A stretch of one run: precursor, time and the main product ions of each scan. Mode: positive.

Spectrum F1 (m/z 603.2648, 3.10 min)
mz	Rel. Int.
415.1607	100
263.0799	30
416.1640	23
365.1338	20
245.0710	17
395.2070	12
209.0385	12
307.1541	9
227.0592	9
265.1437	7
337.0927	7
417.1808	6
308.1789	5
419.1413	5
182.0816	5
366.1351	5
433.1663	5
601.2547	5
228.0609	5
233.0787	4
261.1138	4
255.0809	4

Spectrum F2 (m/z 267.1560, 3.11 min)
mz	Rel. Int.
267.1550	100
209.1158	22
265.1302	10
263.0775	9
191.1023	9
210.1105	7
227.0478	6
249.1534	6
249.1279	5
206.0955	5
265.1087	5
165.0913	5
179.1061	4
152.0921	4
177.0577	4
250.1419	4
195.0718	4
95.0414	4
218.0919	3
265.0721	3
173.0447	3
153.0935	3

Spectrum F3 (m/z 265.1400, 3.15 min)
mz	Rel. Int.
265.1400	100
205.0884	55
249.1487	39
176.0880	26
231.0877	21
189.1310	18
185.1005	18
249.1169	17
247.2167	17
113.0480	17
165.1290	16
209.1184	16
137.0980	15
238.0085	14
207.0971	14
228.1292	14
205.1150	14
249.0594	13
174.0682	13
209.0805	12
249.0768	12
165.0691	12

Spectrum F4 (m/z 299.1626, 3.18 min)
mz	Rel. Int.
107.0507	100
257.2418	54
297.1642	34
107.0244	34
99.0399	33
110.9831	29
105.0375	27
187.1055	27
282.1474	25
119.0823	23
121.0602	23
146.0745	23
227.1223	22
282.1720	21
183.0913	21
281.1370	20
263.1202	19
123.1060	19
195.0960	18
297.2450	18
156.0804	18
280.1422	18

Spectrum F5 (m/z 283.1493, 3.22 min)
mz	Rel. Int.
283.1523	100
247.2305	9
111.1124	7
281.1590	7
127.1123	7
115.0749	6
133.1052	6
151.0693	6
266.2569	5
125.9213	5
129.0930	5
233.1452	5
179.1079	5
97.0929	5
253.0937	5
124.1184	5
99.1185	5
157.1217	5
213.1832	5
223.0651	5
193.1135	4
193.1639	4

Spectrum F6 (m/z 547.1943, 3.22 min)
mz	Rel. Int.
337.1029	100
338.1003	19
233.0769	12
335.1799	4
337.1604	3

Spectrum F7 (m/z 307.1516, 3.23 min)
mz	Rel. Int.
307.1531	100
305.1352	40
305.1013	27
123.0824	19
105.0315	17
175.1430	17
209.0698	15
211.1209	14
262.0864	14
291.0684	13
305.1685	13
270.1306	12
271.1615	12
273.1918	12
287.1011	11
291.1779	11
285.0667	7
305.2668	5

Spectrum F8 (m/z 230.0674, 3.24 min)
mz	Rel. Int.
105.0333	100
230.0669	68
215.0224	44
197.0092	31
160.9887	25
178.9970	23
212.0941	23
149.0597	23
150.0617	17
163.0329	13
149.0427	12
106.0367	11
105.0083	8
225.0637	8
213.0916	7
163.0139	7
207.0521	7
125.1278	5
145.0161	4
151.0605	4
147.1238	4
225.0267	4

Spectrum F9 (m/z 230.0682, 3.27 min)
mz	Rel. Int.
105.0335	100
230.0694	99
215.0221	71
212.0985	61
150.0633	54
149.0559	51
160.9908	48
197.0108	40
106.0372	32
225.0520	19
181.0371	14
216.0174	12
179.0012	12
198.0123	12
214.9892	11
207.0339	9
213.0934	8
181.0053	7
77.0338	7
220.0177	7
200.9804	6
160.9605	6

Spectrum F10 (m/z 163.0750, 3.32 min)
mz	Rel. Int.
163.0726	100
105.0300	30
126.9695	12
126.0934	11
114.9607	10
145.0137	9
106.8639	8

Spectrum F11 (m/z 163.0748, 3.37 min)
mz	Rel. Int.
163.0715	100
105.0367	51
105.0116	14

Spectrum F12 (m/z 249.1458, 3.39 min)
mz	Rel. Int.
215.0103	100
179.1077	99
161.0458	96
232.0914	86
186.1465	79
213.1469	74
124.1243	73
232.1588	71
191.0348	70
221.1004	69
95.0869	66
109.0551	66
99.0406	64
165.1241	55
242.0831	52
239.0665	18
137.0560	16

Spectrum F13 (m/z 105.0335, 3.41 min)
mz	Rel. Int.
105.0328	100
105.0079	15
105.1189	4

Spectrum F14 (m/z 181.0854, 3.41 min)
mz	Rel. Int.
105.0324	100
181.0815	61
123.0482	54
163.0779	32
159.9728	10
128.9907	8
106.0375	7
163.0354	7
163.1087	7
159.9482	7
105.0052	7
124.0567	6
177.9679	5
105.0815	4
163.1351	3

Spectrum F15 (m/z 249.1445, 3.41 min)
mz	Rel. Int.
147.0798	100
215.0127	94
129.0492	92
95.0524	88
161.9923	75
209.0835	68
191.0743	66
169.0542	59
213.0926	53
233.0453	19

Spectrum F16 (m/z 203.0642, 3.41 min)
mz	Rel. Int.
151.0731	100
179.0024	85
190.9928	74

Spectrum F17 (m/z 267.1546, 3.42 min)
mz	Rel. Int.
267.1566	100
193.0748	13
249.1901	9
265.2535	8
126.0026	8
105.0392	8
265.1464	7
249.1352	6
203.0896	6
251.1070	6
127.0359	6
123.0789	6
215.0179	6
251.1974	6
183.0878	5
191.0993	5
177.0681	5
221.0631	5
161.0669	5
226.0456	5
245.0228	4
151.9456	3

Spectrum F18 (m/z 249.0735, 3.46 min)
mz	Rel. Int.
249.0722	100
129.0584	53
153.1282	32
109.0521	23
89.9853	21
197.1125	20
203.0664	19
169.0844	19
191.1007	19
230.1582	18
231.0861	14
232.1213	14

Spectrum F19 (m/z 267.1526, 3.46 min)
mz	Rel. Int.
249.1402	100
105.0310	93
209.0803	91
207.0368	75
239.1036	75
123.1090	74
219.0174	74
233.1145	72
265.2592	72
135.0654	71
165.0977	68
109.0524	67
138.0668	65
203.1168	65
248.1648	65
181.0324	63
181.0848	62
83.0239	61
183.0922	58
141.0078	57
231.1010	57
248.2467	55

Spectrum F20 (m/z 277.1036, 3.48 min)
mz	Rel. Int.
277.1054	100
221.1533	14
93.0660	12
183.0622	10
263.0682	9
144.1088	9
271.0533	9
191.0704	8
217.0738	8
237.0006	8
246.9420	8
219.0203	8
139.0265	6
123.0422	4

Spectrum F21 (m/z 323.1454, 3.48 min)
mz	Rel. Int.
323.1440	100
321.1774	14
307.1209	14
205.1193	13
321.1303	13
265.2525	13
241.0889	10
253.0734	10
99.0786	10
302.1701	10
115.0730	9
153.0867	9
206.1246	8
318.0978	8
237.0650	8
201.1637	7
219.1433	7
107.0382	7
163.1096	7
95.0476	7
111.0695	7
255.0348	7

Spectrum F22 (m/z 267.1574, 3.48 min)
mz	Rel. Int.
249.1443	100
248.1440	68
265.1105	65
249.0551	62
149.0398	59
163.1173	55
196.0304	51
240.1729	51
196.9681	47
165.0172	46
233.1925	45
173.1017	40
226.0473	37
233.1340	33
244.0503	31

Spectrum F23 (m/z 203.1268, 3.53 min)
mz	Rel. Int.
187.1195	100
106.0346	41
178.9950	40
121.0816	22
187.0140	18

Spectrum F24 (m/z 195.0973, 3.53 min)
mz	Rel. Int.
177.1560	100
137.0925	68
177.1270	57
93.0668	48

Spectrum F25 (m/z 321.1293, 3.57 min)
mz	Rel. Int.
321.1264	100
319.1904	17
319.1039	17
319.2244	15
183.0226	14
319.1460	12
219.1429	10
218.0844	8
304.1707	8
286.0797	7
196.1057	7
303.0301	7
265.1247	7
275.0793	6
127.0810	6
134.0667	6
247.0421	6
303.2222	5
205.0964	5
317.0898	5
295.1190	5
225.1861	4

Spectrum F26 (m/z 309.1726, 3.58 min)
mz	Rel. Int.
307.1450	100
291.1993	74
291.1740	64
307.1776	60
187.1113	58
292.1872	56
193.1154	55
173.0905	51
107.0836	51
213.1258	51
275.2255	51
201.1264	50
153.0928	48
131.0490	46
214.1188	45
210.0656	43
269.0652	43
289.1814	42
107.0465	40
189.1572	38
307.0375	38
127.1169	37

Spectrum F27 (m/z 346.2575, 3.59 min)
mz	Rel. Int.
346.2564	100
160.1326	14
164.0767	11
140.1081	10
164.0562	10
311.2283	9
327.1695	9
163.0761	8
232.1382	7
165.0812	7
211.1267	7
257.1505	6
106.0076	6
212.1618	6
293.2156	6
344.2227	6
169.0899	6
105.0372	5
171.1021	5
326.0475	5
196.1362	5
293.1653	5

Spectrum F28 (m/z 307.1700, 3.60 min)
mz	Rel. Int.
307.1667	100
291.1806	29
99.0310	28
131.0450	28
305.1088	28
107.0483	25
213.1292	23
121.0658	22
221.1156	21
133.0629	20
127.0923	19
145.0749	19
188.1119	19
180.0793	18
161.0244	18
187.1029	17
261.1099	17
161.0954	17
305.1551	16
207.0385	16
105.0558	15
215.0139	15

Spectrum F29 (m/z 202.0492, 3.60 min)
mz	Rel. Int.
143.1038	100
137.1337	74
179.0029	71
135.1106	52
132.0995	48
167.0744	37

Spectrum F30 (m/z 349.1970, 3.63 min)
mz	Rel. Int.
245.1270	100
347.1786	86
347.2377	72
275.1976	65
276.2024	64
331.1466	61
321.1491	56
333.1700	56
113.0622	55
218.1280	55
315.1914	55
308.1050	54
236.1422	53
333.1502	51
347.1428	51
125.0931	47
107.0541	46
107.0896	44
191.0614	44
111.0757	44
178.1579	42
185.1176	42

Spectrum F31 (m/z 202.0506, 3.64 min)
mz	Rel. Int.
202.0498	100
134.0442	11
157.1015	11

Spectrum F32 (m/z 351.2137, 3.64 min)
mz	Rel. Int.
349.1875	100
349.1496	42
183.1086	23
165.1318	15
150.0772	15
214.1931	15
209.1182	15
194.8466	13
109.0220	12
295.1734	12
191.0975	12
107.0456	11
153.0959	11
267.1253	11
332.1588	11
239.1228	10
135.0932	10
259.1738	10
222.9670	9
191.0653	9
212.1047	9
218.1221	9

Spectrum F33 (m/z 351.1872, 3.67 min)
mz	Rel. Int.
207.0932	100
349.1910	98
349.1638	88
307.1771	45
128.0822	44
145.0995	42
193.1238	38
165.0529	35
247.0604	32
159.0818	31
249.0780	29
215.0035	28
349.0230	28
245.0122	28
109.0662	27
165.1001	27
349.1198	27
171.1189	26
176.0459	24
183.0969	24
205.0930	24
223.1554	24

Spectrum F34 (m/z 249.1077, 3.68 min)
mz	Rel. Int.
249.1062	100
177.0160	10
245.0712	9
189.0835	9
128.9710	7
193.1179	6
105.0599	6
143.0611	6
189.1308	6
185.0969	6
173.0840	6
247.3042	6
203.0903	6
165.1138	5
161.0478	4
191.1052	3
160.9754	2

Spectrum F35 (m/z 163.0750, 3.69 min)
mz	Rel. Int.
163.0722	100
105.0353	48
106.0379	10

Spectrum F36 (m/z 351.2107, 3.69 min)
mz	Rel. Int.
351.2057	100
349.1979	19
349.1495	18
105.0359	7
209.0819	6
251.0943	5
317.1668	5
212.1523	5
129.0625	5
349.1064	4
193.0495	4
293.1579	4
283.0672	4
145.0952	4
238.0541	4
249.1099	3
142.1309	3
298.0362	3
239.1072	3
221.2222	3
255.1740	3
137.0506	3

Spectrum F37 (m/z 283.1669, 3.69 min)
mz	Rel. Int.
107.0490	100
189.1265	30
265.2545	28
163.1508	18
177.0710	15
281.1319	15
157.1124	12
97.0300	11
267.2050	11
161.0956	11
147.0703	10
267.1459	10
185.1427	10
189.0605	10
196.1045	9
149.0576	9
171.1023	9
227.1721	9
187.1120	9
281.1765	9
108.0430	9
164.1596	9

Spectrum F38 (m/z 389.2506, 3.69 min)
mz	Rel. Int.
387.1398	100
217.0757	72
351.1259	61
195.0615	45
370.1446	45
322.1910	43
369.1105	42
204.1349	40
371.2757	40
245.1379	39
337.1145	38
369.1379	38
306.1000	37
373.1914	37
209.0808	36
207.1283	33
325.0837	32
245.1212	31
283.0639	31
320.0981	31
314.1008	31
352.1186	31

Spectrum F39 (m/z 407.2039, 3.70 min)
mz	Rel. Int.
233.0824	100
405.2216	58
235.1361	43
285.0720	32
165.0900	31
175.1055	30
320.2261	29
405.1783	29
245.1630	28
235.0880	25
179.0993	24
339.1363	23
339.2288	23
301.1552	22
342.1522	22
389.1828	22
341.1770	21
195.1182	21
227.1156	21
205.1195	20
311.0551	20
160.1247	19

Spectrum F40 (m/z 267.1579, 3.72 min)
mz	Rel. Int.
189.1187	100
99.0321	68
192.0762	63
247.0753	56
250.1388	56
111.0810	54
256.0540	53
265.1483	52
165.0897	51
183.0805	51
151.0699	48
133.0694	43
233.0447	41
129.0439	38
109.1061	37
265.1160	35
132.0555	34
129.0952	31
251.1431	30
258.9909	25
93.0728	9

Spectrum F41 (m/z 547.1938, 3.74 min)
mz	Rel. Int.
337.1033	100
338.1068	24
233.0779	17
335.1818	8
339.1138	8
337.0321	6

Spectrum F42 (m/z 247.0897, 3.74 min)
mz	Rel. Int.
247.0917	100
105.0211	14
200.1346	10
187.0616	10

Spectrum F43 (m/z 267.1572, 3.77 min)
mz	Rel. Int.
99.0445	100
135.0455	62
209.1233	58
167.9291	56
151.1093	53
265.1445	49
249.1511	48
99.0786	47
163.0815	46
251.1467	43
161.1001	41
109.0968	39
197.0085	37
263.0635	37
197.1141	36
251.1736	36
81.0554	34
219.0933	34
167.0930	33
175.0473	32
110.9375	30
265.2679	30

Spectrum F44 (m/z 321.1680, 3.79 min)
mz	Rel. Int.
321.1693	100
277.1728	18
247.0798	15
90.0551	14
204.0745	12
319.1628	11
261.1132	11
257.1092	11
268.1530	10
203.0725	9
305.2168	9
207.1657	8
175.0694	8
199.0229	7
261.0629	7
303.1876	7
259.1737	6
285.1770	6
283.1762	6
292.9609	6
319.2245	6
247.0521	5

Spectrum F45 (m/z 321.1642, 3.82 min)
mz	Rel. Int.
259.1842	100
319.1400	97
198.9348	93
301.1861	90
285.1690	84
261.9822	80
245.1161	78
234.1574	73
167.0994	72
261.0947	72
287.1216	68
259.0568	64
192.1335	61
150.0621	59
244.1191	59
220.1399	58
297.0247	58
199.0208	55
319.1885	54
302.0763	53
203.0000	49
123.1107	47

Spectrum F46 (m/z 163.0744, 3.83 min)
mz	Rel. Int.
163.0713	100
106.0373	14
105.0314	10
139.9873	9
105.8478	3

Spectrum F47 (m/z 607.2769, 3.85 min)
mz	Rel. Int.
247.0828	100
163.0628	52
337.1027	47
145.0478	46
391.1947	45
349.1738	43
307.1031	39
265.0864	33
127.0396	30
374.1843	29
307.1646	28
248.0843	24
205.0776	23
373.1717	23
187.0614	21
343.1925	20
103.0398	19
289.0922	19
409.1995	19
173.0564	18
283.1687	16
605.2762	15

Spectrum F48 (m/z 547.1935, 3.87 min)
mz	Rel. Int.
337.1032	100
338.1077	22
233.0783	15
234.0864	4
335.1749	3
545.2391	3

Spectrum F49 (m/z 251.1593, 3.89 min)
mz	Rel. Int.
251.1606	100
183.0896	15
131.0891	14
193.1988	14
189.0520	14
235.0830	13
145.0686	13
163.1265	12
160.9874	12
195.0331	10
210.0768	10
233.1833	9
215.0524	8
204.0147	4
206.9298	4

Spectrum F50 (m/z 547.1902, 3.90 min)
mz	Rel. Int.
337.1036	100
338.1098	20
233.0753	16
339.1118	4
333.1538	4
221.0778	4

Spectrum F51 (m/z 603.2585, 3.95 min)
mz	Rel. Int.
365.1347	100
261.1073	22
366.1325	19
367.1214	8
175.0796	8
394.1664	7
367.1754	6
351.2207	6
385.7019	6
409.0537	5
391.2042	5
259.1053	5
572.3501	5
81.0273	5
131.0884	4
177.1276	4
238.0499	4
289.0135	4
290.1472	4
560.2798	4
295.1462	4
389.0384	4

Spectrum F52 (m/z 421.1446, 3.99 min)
mz	Rel. Int.
421.1443	100
419.2458	24
229.1534	23
419.1996	23
261.1104	22
269.1643	18
405.1876	15
87.0456	13
163.0742	12
209.1585	12
217.0888	12
209.0374	12
291.1185	12
202.1173	11
414.6554	11
271.0903	11
307.1602	10
377.2027	10
201.0638	10
261.1375	10
105.0372	10
177.1129	10

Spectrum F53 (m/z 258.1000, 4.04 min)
mz	Rel. Int.
163.0775	100
215.0236	87
164.0763	86
164.0407	72
163.1444	60
197.0155	59
240.1329	54
173.0448	51
160.9861	41
241.1830	39
191.0691	37
173.0953	32
237.1768	31
193.1777	30
223.1768	29
99.0833	28
105.0237	28
179.0103	28
124.0574	27
127.0690	26
219.0777	25
241.1210	24

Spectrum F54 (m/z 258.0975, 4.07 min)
mz	Rel. Int.
164.0820	100
163.0748	50
215.0182	42
197.0146	33
105.0348	32
160.9860	30
191.0588	27
240.1172	24
216.0135	22
241.1783	18
189.0418	16
165.0897	15
210.0591	13
99.0833	13
241.1329	12
214.9787	12
160.9488	11
192.0640	11
206.0948	11
240.1936	11
242.1327	10
118.0477	10

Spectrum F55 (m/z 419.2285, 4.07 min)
mz	Rel. Int.
231.1228	100
401.2119	76
245.1277	43
213.1116	32
227.1273	28
189.1140	28
125.0930	23
177.0817	23
417.1969	21
191.1387	19
361.1991	19
261.1024	18
225.1272	17
417.2729	17
216.0767	17
402.2206	17
404.1792	16
163.1158	15
193.0791	15
133.0658	15
97.1044	15
180.1371	14

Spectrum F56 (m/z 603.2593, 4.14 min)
mz	Rel. Int.
365.1373	100
261.1069	30
366.1406	21
367.1401	7
387.2072	5
353.2269	5
365.0686	5
277.2186	4
365.1895	4
407.1631	3
363.1656	3
601.3005	3

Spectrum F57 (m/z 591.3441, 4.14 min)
mz	Rel. Int.
261.1097	100
353.2279	84
262.1127	20
354.2248	17
259.0980	9
353.1545	6
351.2170	4

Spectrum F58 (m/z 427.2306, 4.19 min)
mz	Rel. Int.
425.2495	100
425.2032	39
97.0652	31
412.1848	19
215.1311	19
111.0444	18
272.1879	18
259.0935	17
366.1594	17
95.0817	16
307.1840	16
407.1807	16
221.1583	16
150.1355	16
163.0653	16
165.0540	16
93.0231	15
324.1595	15
85.0509	14
93.0759	14
227.1048	14
273.0691	14

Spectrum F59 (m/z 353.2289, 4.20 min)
mz	Rel. Int.
353.2256	100
351.2064	22
351.1599	9
222.0574	7
335.1894	6
333.1532	6
233.0817	6
147.1137	6
230.2005	5
171.1193	5
177.1204	5
199.1448	5
220.9486	5
229.1495	4
327.1406	4
251.0786	4
221.1490	4
315.1882	4
193.1212	4
237.1760	4
290.1594	4
165.0920	3

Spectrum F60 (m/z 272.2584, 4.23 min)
mz	Rel. Int.
272.2567	100
163.0734	6
135.1266	5
249.0616	5
235.9934	4
212.1128	4
211.1633	4
198.1283	4
254.1081	4
158.1241	4
111.0864	4
183.0694	4
165.0636	4
121.0591	3
167.1470	3
211.0720	3
233.0902	3
239.1608	3
217.1995	3
174.9362	2
205.0260	1

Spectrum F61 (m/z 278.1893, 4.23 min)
mz	Rel. Int.
278.1857	100
233.1283	30
191.0812	22
91.0500	21
149.0333	17
233.1001	17
205.0988	15
118.0719	15
234.1158	14
223.0273	13
156.0770	12
178.0842	12
95.0758	12
157.0799	11
216.1823	11
201.1226	10
206.1200	10
190.0810	9
203.0779	9
192.0941	9
155.0877	9
218.0826	8

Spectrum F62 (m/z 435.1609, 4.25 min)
mz	Rel. Int.
435.1635	100
245.1351	41
227.1289	23
235.1355	21
377.1517	20
415.2258	19
189.1142	14
433.2245	14
125.0997	10
317.1465	9
397.2222	8
378.1634	6
416.2172	6
433.1855	6
433.2599	6
236.1356	6
97.0985	5
107.0883	5
175.1037	5
293.1306	5
377.0954	4
235.0945	4

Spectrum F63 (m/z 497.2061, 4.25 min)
mz	Rel. Int.
259.0935	100
261.1086	73
260.0979	14
377.1625	9
262.1093	7
437.1884	7
437.1445	7
261.0606	5
337.0551	5
337.1152	4
495.2327	4
229.0852	4
262.0835	4
495.2616	4
175.1134	4
385.1866	4
280.1376	3
129.0335	3
166.0616	3
477.2358	3
189.0502	3
260.0671	3

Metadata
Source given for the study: environmental samples
MS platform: maXis
Method: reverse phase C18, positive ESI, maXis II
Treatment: cadaver decomposition
Material: soil swab near human cadaver
Setting: temperate forest facility
Dataset: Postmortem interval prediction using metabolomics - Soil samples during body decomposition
